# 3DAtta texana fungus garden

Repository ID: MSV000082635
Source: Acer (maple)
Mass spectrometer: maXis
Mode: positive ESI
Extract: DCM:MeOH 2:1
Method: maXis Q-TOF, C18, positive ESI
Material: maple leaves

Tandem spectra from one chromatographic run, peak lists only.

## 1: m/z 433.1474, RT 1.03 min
175.0385 [1.00] 348.9547 [0.40] 301.1222 [0.38] 431.1459 [0.37] 163.0382 [0.37] 430.2232 [0.37] 147.0456 [0.36] 182.0720 [0.35] 353.0157 [0.34] 276.9979 [0.34] 189.1240 [0.33] 209.0747 [0.33] 375.9920 [0.33] 257.0284 [0.31] 259.0680 [0.31] 383.1267 [0.31] 250.1312 [0.31] 251.1103 [0.31] 412.4571 [0.30] 208.9694 [0.29] 341.0139 [0.28] 308.0986 [0.28] 164.0277 [0.27] 211.9947 [0.27] 330.0675 [0.27] 200.8094 [0.27] 196.1512 [0.27] 237.1132 [0.26] 282.9837 [0.25] 333.0611 [0.24] 157.0349 [0.24] 175.0780 [0.24] 191.8775 [0.24] 384.1282 [0.24] 413.1472 [0.24] 265.0695 [0.23]

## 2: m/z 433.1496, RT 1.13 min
430.2096 [1.00] 431.1922 [0.94] 161.0618 [0.81] 169.1271 [0.72] 193.0828 [0.67] 273.0815 [0.65] 320.2037 [0.64] 121.0660 [0.62] 121.0056 [0.61] 249.1199 [0.59] 383.1197 [0.58] 306.9989 [0.56] 196.0961 [0.55] 192.0442 [0.54] 317.0988 [0.52] 215.0650 [0.51] 355.0326 [0.51] 233.0887 [0.49] 226.9904 [0.48] 293.0941 [0.48] 249.1527 [0.46] 250.9170 [0.46] 362.2625 [0.46] 214.1699 [0.44] 186.0230 [0.44] 234.1172 [0.44] 351.0962 [0.44] 182.9705 [0.43] 202.1394 [0.43] 210.9887 [0.43] 289.0867 [0.43] 343.1773 [0.43] 142.9957 [0.40] 219.0558 [0.40] 393.1394 [0.40] 253.1522 [0.40]

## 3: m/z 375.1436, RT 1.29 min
137.0595 [1.00] 203.0686 [0.49] 161.0612 [0.38] 162.0648 [0.22] 253.0840 [0.21] 172.0514 [0.16] 175.0720 [0.14] 189.0490 [0.14] 179.0814 [0.13] 294.0887 [0.13] 167.0755 [0.13] 221.0789 [0.13] 191.0687 [0.12] 251.0705 [0.12] 204.0743 [0.12] 147.0497 [0.11] 209.0905 [0.11] 247.0693 [0.11] 325.1039 [0.11] 264.0750 [0.11] 116.0634 [0.11] 182.0715 [0.11] 133.0964 [0.11] 195.0208 [0.11] 329.0525 [0.11] 298.1015 [0.10] 269.0785 [0.10] 220.0054 [0.10] 242.0988 [0.10] 237.0853 [0.10] 277.0882 [0.09] 219.0866 [0.09] 176.0700 [0.09] 195.0864 [0.09] 131.0490 [0.09] 210.0588 [0.09]

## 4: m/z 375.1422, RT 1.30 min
137.0595 [1.00] 203.0731 [0.43] 161.0598 [0.37] 175.0757 [0.21] 265.0878 [0.19] 121.0635 [0.16] 172.0529 [0.15] 253.0795 [0.14] 325.1044 [0.14] 269.0778 [0.12] 339.1187 [0.11] 297.1026 [0.11] 119.0499 [0.10] 95.0833 [0.09] 149.0583 [0.09] 266.0898 [0.09] 284.1023 [0.08] 296.0974 [0.08] 251.9125 [0.08] 163.0382 [0.08] 267.1067 [0.08] 147.0429 [0.08] 163.0649 [0.08] 194.0493 [0.08] 205.0698 [0.08] 373.1980 [0.08] 171.1007 [0.07] 131.0483 [0.07] 219.0140 [0.07] 239.0623 [0.07] 343.1115 [0.07] 109.0623 [0.07] 195.0625 [0.07] 162.0580 [0.07] 130.0410 [0.07] 221.0897 [0.06]

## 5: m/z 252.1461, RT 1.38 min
136.0620 [1.00] 234.1416 [0.25] 152.0543 [0.18] 135.0313 [0.17] 226.9923 [0.15] 245.0050 [0.14] 143.0349 [0.12] 162.9696 [0.11] 110.0381 [0.09] 154.0188 [0.09] 142.9718 [0.08] 136.1106 [0.08] 137.0613 [0.08] 189.0493 [0.07] 153.0226 [0.07] 110.9796 [0.07] 207.0846 [0.06] 163.0054 [0.06] 212.9591 [0.06] 100.9949 [0.05] 193.0842 [0.05] 177.1648 [0.05] 190.9601 [0.05] 123.0460 [0.05] 252.1424 [0.04] 192.0872 [0.04] 186.7988 [0.04] 208.9777 [0.04]

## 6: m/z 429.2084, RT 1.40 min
429.2074 [1.00] 178.0715 [0.10] 309.0585 [0.10] 176.0022 [0.10] 199.0500 [0.10] 413.0546 [0.09] 213.0803 [0.09] 253.0783 [0.09] 353.0713 [0.09] 137.0542 [0.09] 346.9261 [0.09] 427.1598 [0.08] 317.0372 [0.08] 311.0882 [0.08] 131.0517 [0.08] 309.1573 [0.08] 227.9843 [0.07] 378.1107 [0.07] 121.1019 [0.07] 217.0037 [0.07] 397.1880 [0.07] 133.0973 [0.07] 203.0208 [0.07] 193.1599 [0.07] 167.0702 [0.07] 325.1131 [0.07] 384.1108 [0.07] 221.0865 [0.07] 379.1422 [0.07] 233.0370 [0.07] 249.0581 [0.07] 283.0371 [0.07] 325.0381 [0.06] 341.0049 [0.06] 248.0837 [0.06] 283.0942 [0.06]

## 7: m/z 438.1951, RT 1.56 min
181.0863 [1.00] 223.0977 [0.43] 241.1093 [0.27] 192.0787 [0.24] 182.0885 [0.17] 139.0427 [0.10] 151.0821 [0.10] 135.0860 [0.10] 249.0959 [0.08] 293.0990 [0.08] 208.0720 [0.08] 183.0984 [0.08] 325.0832 [0.08] 255.9313 [0.07] 237.9837 [0.07] 153.0191 [0.07] 163.0339 [0.07] 220.9848 [0.07] 193.0810 [0.07] 239.1178 [0.06] 138.0551 [0.06] 207.1102 [0.06] 359.0421 [0.06] 215.0572 [0.06] 317.0479 [0.06] 180.0715 [0.06] 355.0750 [0.06] 180.1027 [0.06] 383.9943 [0.06] 195.0961 [0.05] 167.0704 [0.05] 182.0319 [0.05] 178.8365 [0.05] 361.1251 [0.05] 140.0670 [0.05] 148.0479 [0.05]

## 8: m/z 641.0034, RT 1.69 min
602.0288 [1.00] 463.1567 [0.34] 293.0765 [0.25] 371.1539 [0.22] 391.1644 [0.20] 333.0479 [0.13] 373.2002 [0.11] 323.0563 [0.11] 299.1083 [0.11] 307.0355 [0.11] 269.0224 [0.10] 495.2934 [0.10] 269.1424 [0.10] 639.2838 [0.10] 425.0461 [0.10] 348.2913 [0.10] 286.0569 [0.09] 371.1049 [0.09] 411.1196 [0.09] 582.0351 [0.09] 263.0923 [0.09] 288.1134 [0.09] 372.1693 [0.09] 407.1252 [0.09] 420.0606 [0.09] 295.0627 [0.08] 435.2037 [0.08] 231.1730 [0.08] 403.0537 [0.08] 431.1989 [0.08] 237.0347 [0.08] 294.1079 [0.08] 354.0323 [0.08] 602.1601 [0.08] 260.0870 [0.08] 288.9815 [0.08]

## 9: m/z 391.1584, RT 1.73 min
391.1583 [1.00] 389.1812 [0.30] 149.0220 [0.28] 98.0276 [0.07] 132.1045 [0.06] 178.0804 [0.06] 189.1119 [0.06] 152.0732 [0.06] 188.9994 [0.06] 131.9950 [0.06] 212.0500 [0.06] 167.0764 [0.06] 171.0359 [0.06] 221.0788 [0.06] 343.0179 [0.05] 137.1474 [0.05] 292.9421 [0.05] 312.0883 [0.05] 372.1871 [0.05] 343.1164 [0.05] 271.0776 [0.05] 212.9852 [0.05] 263.0710 [0.05] 131.0534 [0.05] 316.9792 [0.05] 195.0313 [0.05] 208.0964 [0.05] 147.0851 [0.05] 204.1453 [0.04] 231.0181 [0.04] 329.0999 [0.04] 122.0923 [0.04] 162.0601 [0.04] 215.1316 [0.04] 219.0567 [0.04] 204.9478 [0.04]

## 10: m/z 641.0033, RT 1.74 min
602.0206 [1.00] 463.1615 [0.49] 641.0045 [0.48] 391.1540 [0.42] 603.0287 [0.41] 333.1150 [0.37] 464.1722 [0.35] 395.1506 [0.34] 345.1992 [0.28] 243.0652 [0.27] 303.0020 [0.26] 365.1443 [0.25] 404.0312 [0.25] 457.0097 [0.23] 543.7046 [0.23] 261.0853 [0.23] 189.0010 [0.23] 334.1094 [0.22] 235.0647 [0.21] 577.9909 [0.21] 231.0226 [0.21] 371.1742 [0.21] 463.1134 [0.21] 309.1389 [0.21] 392.1405 [0.21] 341.1342 [0.20] 369.0535 [0.20] 247.0864 [0.20] 517.9965 [0.19] 538.0318 [0.19] 307.1255 [0.19] 495.9969 [0.19] 369.1544 [0.18] 448.1600 [0.18] 465.1603 [0.17] 632.0128 [0.17]

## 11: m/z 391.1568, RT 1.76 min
391.1542 [1.00] 149.0234 [0.27] 389.1808 [0.19] 167.0701 [0.09] 181.0450 [0.08] 200.8563 [0.08] 296.0954 [0.07] 150.0320 [0.07] 208.0920 [0.07] 245.9937 [0.07] 162.0896 [0.06] 167.1617 [0.06] 165.0564 [0.06] 152.0473 [0.06] 208.0595 [0.06] 186.9728 [0.06] 163.0353 [0.06] 248.9920 [0.06] 123.0401 [0.05] 211.0545 [0.05] 122.0174 [0.05] 357.0958 [0.05] 161.0542 [0.05] 154.1185 [0.05] 216.9499 [0.05] 225.0371 [0.05] 229.0462 [0.05] 257.1373 [0.05] 181.0863 [0.05] 193.1600 [0.05] 277.1119 [0.05] 190.0947 [0.05] 282.9257 [0.05] 249.0357 [0.05] 329.1880 [0.04] 220.8345 [0.04]

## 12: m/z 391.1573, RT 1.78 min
391.1593 [1.00] 389.1784 [0.30] 149.0215 [0.21] 165.1007 [0.08] 231.0207 [0.07] 107.9734 [0.06] 209.0392 [0.06] 388.1558 [0.06] 293.0862 [0.06] 255.0957 [0.06] 230.0636 [0.06] 327.0935 [0.05] 145.0493 [0.05] 216.0685 [0.05] 233.0569 [0.05] 285.0574 [0.05] 306.1317 [0.05] 179.0391 [0.05] 150.0230 [0.05] 246.0241 [0.05] 311.9554 [0.05] 232.0532 [0.05] 209.1515 [0.04] 239.0584 [0.04] 133.0989 [0.04] 208.0974 [0.04] 163.0100 [0.04] 186.0687 [0.04] 313.1264 [0.04] 254.1059 [0.04] 297.1335 [0.04] 177.0111 [0.04] 275.0827 [0.04] 292.1310 [0.04] 258.1158 [0.03] 174.9706 [0.03]

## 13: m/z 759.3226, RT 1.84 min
391.1564 [1.00] 622.0331 [0.16] 392.1605 [0.10] 623.0328 [0.04] 136.0736 [0.04] 341.0539 [0.04] 395.1415 [0.03] 493.1733 [0.03] 219.0253 [0.03] 495.5564 [0.03] 474.1440 [0.02] 300.0321 [0.02] 350.0603 [0.02] 317.1501 [0.02] 290.0240 [0.02] 394.0944 [0.02] 372.0886 [0.02] 393.0799 [0.02]

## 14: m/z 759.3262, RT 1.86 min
391.1553 [1.00] 392.1619 [0.22] 622.0298 [0.10] 407.1105 [0.03] 623.0205 [0.03] 393.0784 [0.03] 133.0497 [0.03] 391.2177 [0.02] 389.1236 [0.02]

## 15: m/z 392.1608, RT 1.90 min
392.1644 [1.00] 149.0204 [0.75] 167.0677 [0.31] 161.0623 [0.26] 165.0487 [0.20] 220.0522 [0.18] 231.0273 [0.17] 177.0030 [0.16] 207.0440 [0.15] 151.0395 [0.15] 258.9971 [0.15] 225.0918 [0.15] 190.0519 [0.15] 181.0487 [0.14] 261.0374 [0.14] 150.0268 [0.14] 253.0777 [0.13] 389.2455 [0.13] 178.0838 [0.13] 344.1286 [0.13] 254.0532 [0.12] 186.0779 [0.12] 329.0366 [0.12] 160.9666 [0.12] 360.1364 [0.11] 208.0924 [0.11]

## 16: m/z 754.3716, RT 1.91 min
622.0281 [1.00] 391.1567 [0.63] 463.1504 [0.26] 150.0723 [0.25] 163.0635 [0.22] 133.0521 [0.20] 387.1560 [0.20] 115.0405 [0.19] 623.0372 [0.16] 392.1568 [0.16] 425.1420 [0.15] 296.0987 [0.14] 388.1417 [0.11] 613.0769 [0.11] 201.0078 [0.11] 146.0527 [0.10] 417.1717 [0.10] 335.1373 [0.10] 385.1384 [0.09] 395.1344 [0.09] 355.1705 [0.09] 112.0781 [0.09] 451.0710 [0.09] 145.0532 [0.08] 218.0846 [0.08] 237.1371 [0.08] 318.0502 [0.08] 417.0379 [0.08] 179.0292 [0.08] 268.8941 [0.08] 407.1250 [0.08] 365.1815 [0.07] 386.2144 [0.07] 442.1335 [0.07] 164.0589 [0.07] 245.0425 [0.07]

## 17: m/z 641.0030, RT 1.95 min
602.0233 [1.00] 641.0055 [0.50] 444.0728 [0.27] 153.0170 [0.26] 359.0934 [0.23] 295.0672 [0.22] 366.9886 [0.21] 373.1815 [0.21] 423.0149 [0.21] 409.1178 [0.21] 440.7373 [0.21] 562.0192 [0.21] 213.0384 [0.20] 298.1273 [0.20] 603.0438 [0.20] 369.1021 [0.20] 518.0064 [0.19] 292.0800 [0.18] 455.1329 [0.18] 289.9385 [0.18] 353.1271 [0.18] 129.0961 [0.18] 441.1215 [0.18] 542.9956 [0.18] 435.1184 [0.18] 235.0891 [0.17] 273.0634 [0.17] 540.0105 [0.17] 271.1089 [0.17] 403.1569 [0.17] 572.0232 [0.17] 393.1372 [0.16] 269.0202 [0.16] 253.9765 [0.16] 285.0853 [0.16] 335.1021 [0.16]

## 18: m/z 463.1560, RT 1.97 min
205.0463 [1.00] 463.1557 [0.17] 206.0483 [0.17] 266.0733 [0.13] 235.0279 [0.10] 289.1135 [0.10] 231.0815 [0.10] 280.0825 [0.10] 408.9763 [0.09] 317.0850 [0.09] 216.0840 [0.08] 147.0451 [0.08] 247.1189 [0.08] 284.0802 [0.08] 358.0876 [0.07] 322.0482 [0.07] 273.0738 [0.07] 181.0786 [0.07] 388.9962 [0.07] 317.1690 [0.07] 199.0702 [0.07] 303.1389 [0.07] 153.0220 [0.06] 369.0624 [0.06] 251.0014 [0.06] 281.9553 [0.06] 180.0716 [0.06] 229.1311 [0.06] 343.0504 [0.06] 217.1242 [0.06] 219.0293 [0.06] 221.0720 [0.06] 167.0732 [0.05] 109.0665 [0.05] 367.2200 [0.05] 445.1362 [0.05]

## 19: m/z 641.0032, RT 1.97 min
602.0228 [1.00] 369.1106 [0.27] 373.1708 [0.20] 622.0211 [0.19] 350.9434 [0.18] 234.1374 [0.17] 602.2271 [0.17] 323.1844 [0.17] 468.0804 [0.16] 460.5175 [0.16] 460.1217 [0.15] 357.4420 [0.15] 353.1241 [0.15] 431.1343 [0.15] 637.9746 [0.14] 597.9627 [0.14] 365.1080 [0.14] 418.1489 [0.13] 347.1435 [0.13] 457.9792 [0.13] 421.2768 [0.12] 331.0083 [0.12] 341.1089 [0.12] 300.0938 [0.12] 507.9453 [0.12] 227.1231 [0.11] 311.1498 [0.11] 391.1698 [0.11] 639.0910 [0.11] 371.1749 [0.11] 373.0771 [0.10] 360.9972 [0.10] 423.1115 [0.10] 488.0655 [0.10] 235.0889 [0.10] 403.0894 [0.10]

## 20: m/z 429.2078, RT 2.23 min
429.2046 [1.00] 249.1433 [0.14] 427.1927 [0.10] 102.9764 [0.08] 427.1505 [0.08] 371.1767 [0.07] 244.1345 [0.07] 412.2165 [0.06] 218.9727 [0.06] 181.0042 [0.06] 373.9544 [0.06] 420.1364 [0.06] 315.1124 [0.06] 359.2665 [0.05] 266.1433 [0.05] 217.0899 [0.04] 107.0870 [0.04] 249.0815 [0.04] 180.1053 [0.04] 205.0200 [0.04] 399.1898 [0.04] 205.1270 [0.04] 312.0651 [0.04] 122.1098 [0.04] 203.0512 [0.04] 316.0851 [0.04] 205.0528 [0.04] 201.0946 [0.04] 382.8365 [0.04] 210.0610 [0.04] 248.0927 [0.04] 346.0949 [0.04] 352.1846 [0.04] 175.1494 [0.03] 265.0859 [0.03]

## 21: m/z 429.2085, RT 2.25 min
429.2104 [1.00] 427.1434 [0.13] 427.2010 [0.10] 371.1655 [0.09] 271.0311 [0.07] 333.2276 [0.07] 196.0399 [0.05] 255.0078 [0.05] 259.0613 [0.05] 268.1241 [0.05] 225.0294 [0.05] 408.9903 [0.05] 222.0871 [0.05] 289.1118 [0.05] 177.0038 [0.05] 248.0841 [0.05] 273.1003 [0.04] 265.0740 [0.04] 292.0984 [0.04] 209.0916 [0.04] 220.1207 [0.04] 176.0665 [0.04] 267.0931 [0.04] 309.1304 [0.04] 279.0615 [0.04] 335.0906 [0.03] 325.0432 [0.03] 179.0357 [0.03] 313.1095 [0.03]

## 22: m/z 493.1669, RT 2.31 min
493.1696 [1.00] 205.0471 [0.85] 177.0530 [0.21] 266.0746 [0.17] 206.0536 [0.14] 163.0726 [0.07] 203.0734 [0.07] 267.0916 [0.07] 201.0456 [0.06] 449.1011 [0.06] 223.0599 [0.06] 340.0733 [0.05] 385.0779 [0.05] 206.0843 [0.05] 233.0454 [0.05] 317.1051 [0.05] 131.0483 [0.05] 161.1291 [0.05] 425.1488 [0.05] 317.1598 [0.05] 245.0567 [0.04] 286.0439 [0.04] 187.2004 [0.04] 121.0350 [0.04] 270.9570 [0.04] 213.1058 [0.04] 322.1182 [0.04] 401.0801 [0.04] 325.0343 [0.04] 327.0397 [0.04] 265.0598 [0.04] 363.1139 [0.04] 473.9239 [0.04] 219.0427 [0.04] 279.0886 [0.04] 312.0726 [0.04]

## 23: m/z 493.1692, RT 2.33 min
205.0480 [1.00] 493.1700 [0.83] 266.0724 [0.29] 283.1500 [0.16] 267.0792 [0.15] 206.0456 [0.10] 425.1362 [0.09] 203.0700 [0.09] 333.0930 [0.09] 250.0678 [0.08] 491.2234 [0.08] 137.0607 [0.07] 231.0619 [0.07] 108.0530 [0.07] 150.0615 [0.07] 416.1267 [0.07] 133.0652 [0.06] 179.0339 [0.06] 279.0749 [0.06] 314.9855 [0.06] 102.0868 [0.06] 98.0857 [0.06] 138.0668 [0.06] 237.0618 [0.06] 230.1112 [0.06] 447.1768 [0.06] 181.0450 [0.06] 214.1006 [0.06] 451.0061 [0.06] 197.0253 [0.06] 237.0334 [0.06] 432.1356 [0.06] 156.0776 [0.05] 251.0793 [0.05] 283.0491 [0.05] 325.0410 [0.05]

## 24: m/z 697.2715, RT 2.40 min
363.1550 [1.00] 331.1295 [0.48] 208.0968 [0.45] 622.0242 [0.45] 335.1237 [0.39] 345.1472 [0.23] 330.1177 [0.19] 364.1671 [0.17] 271.1067 [0.16] 313.1167 [0.16] 301.1199 [0.13] 305.1215 [0.12] 156.0691 [0.11] 425.1417 [0.10] 319.1338 [0.10] 346.1406 [0.10] 623.0320 [0.09] 332.1347 [0.09] 362.1540 [0.08] 409.1818 [0.08] 359.1024 [0.08] 299.1095 [0.07] 289.1117 [0.07] 243.1273 [0.07] 245.0991 [0.07] 417.1545 [0.07] 287.1039 [0.07] 177.0563 [0.06] 327.1402 [0.06] 209.0988 [0.06] 324.1348 [0.06] 273.1212 [0.05] 132.1031 [0.05] 291.1284 [0.05] 109.0667 [0.05] 318.1258 [0.05]

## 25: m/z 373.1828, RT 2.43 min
373.1836 [1.00] 177.0484 [0.18] 209.0428 [0.17] 371.1680 [0.17] 162.9734 [0.10] 178.0648 [0.08] 313.1947 [0.08] 307.9435 [0.07] 95.0504 [0.07] 210.0451 [0.07] 116.0708 [0.06] 301.1343 [0.06] 371.2132 [0.06] 157.0051 [0.06] 225.1133 [0.06] 265.1124 [0.06] 271.0895 [0.06] 331.0829 [0.06] 145.0324 [0.06] 136.1168 [0.05] 150.9717 [0.05] 140.9891 [0.05] 370.1458 [0.05] 287.0591 [0.05] 153.0475 [0.05] 179.1077 [0.05] 124.1212 [0.05] 175.0769 [0.05] 153.0948 [0.05] 288.9811 [0.05] 297.0250 [0.05] 197.1159 [0.05] 234.9822 [0.05] 137.0542 [0.05] 249.0970 [0.05] 221.0932 [0.04]

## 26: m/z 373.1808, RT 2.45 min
373.1841 [1.00] 209.0473 [0.56] 371.1606 [0.19] 193.0700 [0.15] 203.0528 [0.12] 177.0552 [0.11] 119.0894 [0.11] 173.0792 [0.10] 107.0872 [0.10] 184.0619 [0.10] 223.0696 [0.10] 147.0767 [0.09] 210.0441 [0.09] 284.0618 [0.09] 137.0670 [0.09] 267.0517 [0.09] 147.0408 [0.08] 252.1333 [0.08] 233.0840 [0.08] 105.0708 [0.08] 120.0876 [0.08] 165.0536 [0.08] 166.0794 [0.08] 239.1028 [0.07] 153.0534 [0.07] 310.0384 [0.07] 251.1118 [0.07] 301.0867 [0.07] 154.0650 [0.07] 199.1469 [0.07] 146.1087 [0.07] 245.0318 [0.07] 127.0355 [0.06] 148.0585 [0.06] 192.0656 [0.06] 191.0639 [0.06]

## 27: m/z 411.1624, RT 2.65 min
411.1632 [1.00] 409.1830 [0.38] 182.0792 [0.09] 409.1056 [0.07] 249.1069 [0.05] 131.0507 [0.04] 209.0448 [0.04] 149.1320 [0.03] 103.0563 [0.03] 138.0988 [0.03] 265.0705 [0.03] 101.0772 [0.03] 247.0550 [0.03] 282.1513 [0.03] 333.1039 [0.03] 233.1105 [0.03] 138.0549 [0.03] 185.0443 [0.02] 249.1451 [0.02] 173.1340 [0.02] 284.0722 [0.02] 130.0309 [0.02] 184.0983 [0.02] 193.1257 [0.02] 146.1017 [0.02] 181.0843 [0.02] 247.0798 [0.02] 135.1206 [0.02] 217.0919 [0.02] 285.0871 [0.02] 305.0977 [0.02] 176.1500 [0.02] 231.1218 [0.02] 257.1236 [0.02] 267.0816 [0.02] 185.1563 [0.02]

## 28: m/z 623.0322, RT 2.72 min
623.0316 [1.00] 540.0055 [0.88] 477.9882 [0.32] 558.0147 [0.28] 475.9920 [0.20] 393.9715 [0.17] 455.9881 [0.15] 415.9718 [0.12] 413.9763 [0.10] 541.0082 [0.10] 331.9525 [0.09] 351.9593 [0.08] 289.9425 [0.06] 457.9843 [0.04] 478.9906 [0.04] 559.0201 [0.04] 290.9257 [0.04] 287.9483 [0.04] 333.9489 [0.04] 269.9365 [0.04]

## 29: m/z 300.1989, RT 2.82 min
216.1222 [1.00] 143.0945 [0.64] 202.1091 [0.52] 181.0844 [0.48] 159.0648 [0.46] 245.1494 [0.33] 217.1286 [0.24] 162.0579 [0.23] 227.1389 [0.22] 228.1217 [0.22] 145.0493 [0.18] 246.1387 [0.18] 161.0578 [0.16] 193.1199 [0.15] 193.1351 [0.15] 250.1525 [0.14] 146.0798 [0.13] 254.9917 [0.12] 107.0864 [0.12] 266.0752 [0.11] 176.0862 [0.11] 119.0521 [0.11] 175.1052 [0.10] 153.0769 [0.10] 119.0886 [0.10] 164.0743 [0.10] 200.1474 [0.10] 144.0957 [0.10] 179.0388 [0.10] 146.0589 [0.10] 193.0476 [0.10] 109.0999 [0.09] 252.2052 [0.09] 176.9877 [0.09] 140.0672 [0.09] 185.0987 [0.09]

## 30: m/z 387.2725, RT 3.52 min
205.1305 [1.00] 137.0597 [0.40] 178.1193 [0.34] 181.0481 [0.18] 206.1351 [0.15] 139.0389 [0.13] 138.0645 [0.09] 207.0674 [0.07] 175.0377 [0.07] 119.0858 [0.06] 167.0678 [0.05] 151.0393 [0.05] 191.1453 [0.05] 149.0594 [0.05] 189.0900 [0.05] 196.1285 [0.05] 357.1248 [0.05] 217.0858 [0.05] 175.0771 [0.05] 147.0409 [0.05] 243.1118 [0.04] 179.1250 [0.04] 146.0397 [0.04] 137.0846 [0.04] 215.0356 [0.04] 205.0972 [0.04] 145.1014 [0.03] 163.0374 [0.03] 201.0521 [0.03] 145.0632 [0.03] 239.0697 [0.03] 145.0294 [0.03] 209.0754 [0.03] 131.0483 [0.03] 227.1650 [0.03] 173.0634 [0.03]
